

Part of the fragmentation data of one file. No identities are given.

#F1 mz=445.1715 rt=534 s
m/z:
59.011, 71.010, 85.028, 87.006, 89.018, 101.023, 131.031, 149.044, 150.047, 191.059, 221.059, 251.074, 311.094, 399.130, 445.172
rel_int:
6, 4, 2, 3, 11, 6, 15, 22, 2, 9, 2, 1, 1, 3, 100
